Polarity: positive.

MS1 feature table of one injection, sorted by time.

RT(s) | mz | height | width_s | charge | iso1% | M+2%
803 | 142.989 | 1.8e1 | 4 | - | - | -
803 | 245.881 | 1.7e1 | 6 | - | - | -
804 | 115.968 | 3.4e1 | 19 | - | - | -
804 | 101.073 | 1.7e1 | 8 | - | - | -
804 | 117.964 | 1.1e1 | 5 | - | - | -
804 | 138.978 | 8.9e0 | 4 | - | - | -
804 | 145.957 | 2.2e1 | 19 | - | - | -
805 | 186.987 | 1.9e1 | 3 | - | - | -
806 | 245.886 | 1.5e1 | 5 | - | - | -
806 | 482.398 | 1.0e1 | 5 | - | - | -
806 | 337.286 | 3.6e1 | 6 | - | - | -
807 | 165.993 | 1.7e1 | 13 | - | - | -
808 | 158.965 | 3.1e1 | 10 | - | - | -
808 | 101.510 | 1.0e1 | 4 | - | - | -
808 | 182.968 | 2.6e1 | 8 | - | - | -
809 | 143.964 | 4.9e1 | 9 | - | - | -
809 | 142.998 | 1.5e1 | 4 | - | - | -
809 | 137.972 | 1.2e1 | 7 | - | - | -
810 | 243.887 | 3.0e1 | 4 | 1 | 21 | -
810 | 128.956 | 1.7e1 | 6 | - | - | -
810 | 145.961 | 1.6e1 | 3 | - | - | -
811 | 114.017 | 1.3e1 | 14 | - | - | -
811 | 241.892 | 2.0e1 | 9 | - | - | -
812 | 101.011 | 1.0e1 | 7 | - | - | -
812 | 182.968 | 3.1e1 | 4 | - | - | -
812 | 337.277 | 3.1e1 | 4 | 1 | 26 | -
812 | 113.968 | 2.1e1 | 29 | - | - | -
812 | 473.269 | 2.0e1 | 7 | - | - | -
813 | 509.297 | 1.5e1 | 4 | - | - | -
813 | 117.963 | 1.4e1 | 6 | - | - | -
813 | 492.278 | 8.9e0 | 5 | - | - | -
813 | 223.992 | 2.2e1 | 3 | - | - | -
813 | 100.960 | 8.9e0 | 4 | - | - | -
814 | 541.188 | 4.5e1 | 4 | - | - | -
814 | 291.113 | 1.8e1 | 6 | - | - | -
814 | 639.122 | 1.6e1 | 5 | - | - | -
814 | 337.279 | 2.0e1 | 9 | - | - | -
814 | 141.956 | 1.7e1 | 6 | - | - | -
815 | 141.962 | 2.1e1 | 8 | - | - | -
815 | 685.130 | 2.0e1 | 2 | - | - | -
815 | 291.118 | 1.8e1 | 9 | - | - | -
815 | 491.283 | 1.4e1 | 6 | - | - | -
815 | 144.986 | 1.3e1 | 7 | - | - | -
815 | 291.611 | 2.5e1 | 4 | - | - | -
815 | 521.237 | 1.5e1 | 4 | - | - | -
815 | 449.265 | 1.1e1 | 4 | - | - | -
816 | 156.988 | 1.1e1 | 6 | - | - | -
816 | 178.994 | 8.1e0 | 7 | - | - | -
816 | 484.268 | 2.4e1 | 5 | - | - | -
816 | 578.197 | 2.4e1 | 8 | - | - | -
816 | 511.738 | 1.4e1 | 6 | - | - | -
816 | 138.977 | 1.0e1 | 3 | - | - | -
816 | 438.380 | 8.1e0 | 2 | - | - | -
817 | 290.614 | 4.9e1 | 7 | - | - | -
817 | 536.187 | 2.4e1 | 7 | - | - | -
817 | 987.514 | 1.2e1 | 5 | - | - | -
817 | 539.699 | 1.2e1 | 5 | - | - | -
817 | 313.268 | 3.2e1 | 8 | - | - | -
817 | 304.980 | 2.8e1 | 4 | - | - | -
817 | 223.993 | 2.6e1 | 4 | - | - | -
817 | 270.603 | 2.4e1 | 5 | - | - | -
817 | 641.117 | 1.5e1 | 7 | - | - | -
817 | 101.510 | 1.2e1 | 4 | - | - | -
818 | 271.100 | 3.1e1 | 5 | - | - | -
818 | 540.198 | 3.8e1 | 9 | - | - | -
818 | 182.970 | 3.3e1 | 6 | - | - | -
818 | 537.194 | 2.9e1 | 4 | - | - | -
819 | 186.979 | 3.2e1 | 9 | - | - | -
819 | 141.987 | 2.9e1 | 4 | - | - | -
820 | 639.130 | 2.3e1 | 5 | - | - | -
820 | 158.969 | 2.5e1 | 3 | - | - | -
820 | 286.911 | 8.1e0 | 7 | - | - | -
821 | 467.265 | 1.0e1 | 2 | - | - | -
821 | 145.961 | 2.7e1 | 10 | - | - | -
821 | 165.997 | 1.5e1 | 6 | - | - | -
821 | 101.010 | 1.2e1 | 5 | - | - | -
821 | 138.974 | 1.0e1 | 3 | - | - | -
822 | 142.997 | 1.4e1 | 4 | - | - | -
822 | 256.920 | 1.3e1 | 5 | - | - | -
822 | 408.372 | 1.0e1 | 6 | - | - | -
822 | 156.993 | 1.3e1 | 7 | - | - | -
822 | 117.967 | 1.2e1 | 7 | - | - | -
822 | 614.480 | 1.0e1 | 6 | - | - | -
822 | 834.617 | 9.1e0 | 10 | - | - | -
823 | 185.996 | 9.1e0 | 6 | - | - | -
823 | 140.963 | 1.4e1 | 5 | - | - | -
823 | 417.247 | 9.1e0 | 5 | - | - | -
824 | 141.960 | 2.1e1 | 5 | - | - | -
824 | 245.885 | 1.7e1 | 12 | - | - | -
824 | 466.261 | 1.5e1 | 3 | - | - | -
824 | 284.919 | 1.3e1 | 3 | - | - | -
824 | 140.999 | 3.3e1 | 13 | - | - | -
824 | 336.329 | 2.2e1 | 4 | - | - | -
825 | 145.956 | 2.2e1 | 4 | - | - | -
826 | 790.609 | 1.2e1 | 3 | - | - | -
826 | 115.968 | 3.3e1 | 25 | - | - | -
826 | 422.382 | 1.1e1 | 4 | - | - | -
827 | 142.991 | 2.4e1 | 4 | - | - | -
828 | 141.001 | 4.4e1 | 4 | - | - | -
828 | 524.380 | 2.3e1 | 4 | - | - | -
828 | 399.314 | 1.2e1 | 6 | - | - | -
828 | 223.994 | 2.5e1 | 4 | - | - | -
829 | 141.985 | 4.7e1 | 6 | - | - | -
829 | 465.275 | 1.4e1 | 4 | - | - | -
829 | 156.993 | 1.2e1 | 4 | - | - | -
829 | 142.996 | 2.0e1 | 4 | - | - | -
829 | 158.968 | 2.0e1 | 10 | - | - | -
829 | 178.995 | 9.1e0 | 7 | - | - | -
830 | 186.983 | 2.9e1 | 4 | - | - | -
830 | 146.989 | 1.0e1 | 7 | - | - | -
830 | 311.266 | 1.9e1 | 6 | - | - | -
830 | 422.391 | 1.1e1 | 6 | - | - | -
831 | 429.326 | 1.9e1 | 4 | - | - | -
832 | 243.893 | 3.7e1 | 6 | - | - | -
832 | 144.985 | 1.8e1 | 8 | - | - | -
832 | 284.916 | 1.6e1 | 5 | - | - | -
832 | 143.962 | 4.9e1 | 9 | - | - | -
832 | 154.970 | 1.4e1 | 6 | - | - | -
833 | 182.972 | 3.2e1 | 5 | - | - | -
833 | 438.393 | 1.3e1 | 2 | - | - | -
833 | 350.332 | 9.1e0 | 4 | - | - | -
833 | 313.907 | 1.0e1 | 5 | - | - | -
834 | 245.888 | 2.0e1 | 9 | - | - | -
834 | 658.525 | 1.3e1 | 7 | - | - | -
834 | 101.511 | 1.0e1 | 5 | - | - | -
834 | 146.989 | 1.0e1 | 7 | - | - | -
834 | 422.379 | 9.1e0 | 3 | - | - | -
834 | 746.559 | 1.4e1 | 10 | - | - | -
835 | 165.993 | 1.5e1 | 7 | - | - | -
835 | 243.889 | 4.4e1 | 8 | - | - | -
835 | 114.016 | 1.0e1 | 18 | - | - | -
835 | 182.196 | 1.0e1 | 7 | - | - | -
836 | 571.480 | 1.1e1 | 3 | - | - | -
837 | 291.893 | 8.1e0 | 6 | - | - | -
838 | 145.959 | 2.7e1 | 5 | - | - | -
838 | 137.968 | 1.7e1 | 3 | - | - | -
839 | 817.527 | 1.1e1 | 12 | - | - | -
839 | 101.509 | 1.2e1 | 5 | - | - | -
839 | 117.962 | 1.1e1 | 5 | - | - | -
840 | 115.968 | 3.1e1 | 36 | - | - | -
840 | 113.966 | 1.9e1 | 9 | - | - | -
840 | 840.535 | 9.1e0 | 3 | - | - | -
841 | 185.994 | 8.1e0 | 4 | - | - | -
841 | 182.967 | 3.5e1 | 6 | - | - | -
841 | 256.916 | 1.2e1 | 7 | - | - | -
842 | 101.076 | 1.9e1 | 5 | - | - | -
842 | 158.966 | 1.4e1 | 4 | - | - | -
842 | 795.539 | 1.3e1 | 6 | - | - | -
843 | 526.443 | 1.7e1 | 3 | - | - | -
844 | 570.470 | 1.4e1 | 4 | - | - | -
844 | 244.889 | 9.1e0 | 3 | - | - | -
845 | 263.240 | 3.0e1 | 3 | - | - | -
845 | 337.282 | 2.3e1 | 4 | - | - | -
845 | 355.285 | 2.3e1 | 4 | - | - | -
845 | 101.512 | 1.2e1 | 6 | - | - | -
845 | 140.965 | 1.0e1 | 5 | - | - | -
846 | 101.070 | 1.9e1 | 6 | - | - | -
846 | 352.323 | 1.7e1 | 7 | - | - | -
846 | 751.519 | 1.3e1 | 6 | - | - | -
846 | 817.515 | 9.1e0 | 4 | - | - | -
847 | 158.972 | 2.7e1 | 5 | - | - | -
847 | 746.564 | 2.1e1 | 6 | - | - | -
847 | 138.982 | 1.4e1 | 3 | - | - | -
847 | 839.517 | 1.3e1 | 5 | - | - | -
847 | 128.954 | 9.1e0 | 6 | - | - | -
847 | 156.994 | 1.2e1 | 8 | - | - | -
848 | 100.010 | 1.8e1 | 5 | - | - | -
848 | 707.491 | 9.1e0 | 6 | - | - | -
849 | 337.155 | 3.1e1 | 5 | - | - | -
849 | 149.028 | 9.1e0 | 5 | - | - | -
849 | 661.243 | 1.6e1 | 4 | - | - | -
849 | 443.334 | 1.4e1 | 11 | - | - | -
849 | 552.547 | 9.6e0 | 4 | - | - | -
849 | 478.456 | 9.2e0 | 3 | - | - | -
850 | 101.012 | 1.1e1 | 9 | - | - | -
850 | 335.159 | 3.2e1 | 5 | - | - | -
850 | 223.994 | 2.8e1 | 23 | - | - | -
850 | 144.988 | 1.3e1 | 5 | - | - | -
850 | 578.562 | 1.0e1 | 6 | - | - | -
850 | 125.973 | 1.0e1 | 7 | - | - | -
850 | 672.519 | 8.4e0 | 6 | - | - | -
851 | 245.884 | 2.3e1 | 16 | - | - | -
851 | 138.984 | 1.3e1 | 6 | - | - | -
851 | 604.577 | 1.0e1 | 5 | - | - | -
851 | 101.074 | 2.1e1 | 5 | - | - | -
851 | 385.301 | 9.1e0 | 4 | - | - | -
852 | 549.428 | 3.4e1 | 4 | - | - | -
853 | 549.419 | 3.8e1 | 6 | - | - | -
853 | 140.996 | 3.8e1 | 4 | - | - | -
853 | 186.983 | 3.1e1 | 3 | - | - | -
853 | 138.984 | 1.3e1 | 6 | - | - | -
853 | 101.010 | 1.1e1 | 4 | - | - | -
853 | 137.971 | 9.1e0 | 7 | - | - | -
853 | 243.887 | 4.6e1 | 5 | - | - | -
853 | 384.195 | 2.8e1 | 3 | - | - | -
853 | 271.088 | 1.6e1 | 4 | - | - | -
853 | 729.519 | 1.1e1 | 6 | 1 | 75 | -
853 | 498.322 | 9.1e0 | 3 | - | - | -
854 | 141.960 | 1.8e1 | 4 | - | - | -
854 | 182.970 | 3.0e1 | 7 | - | - | -
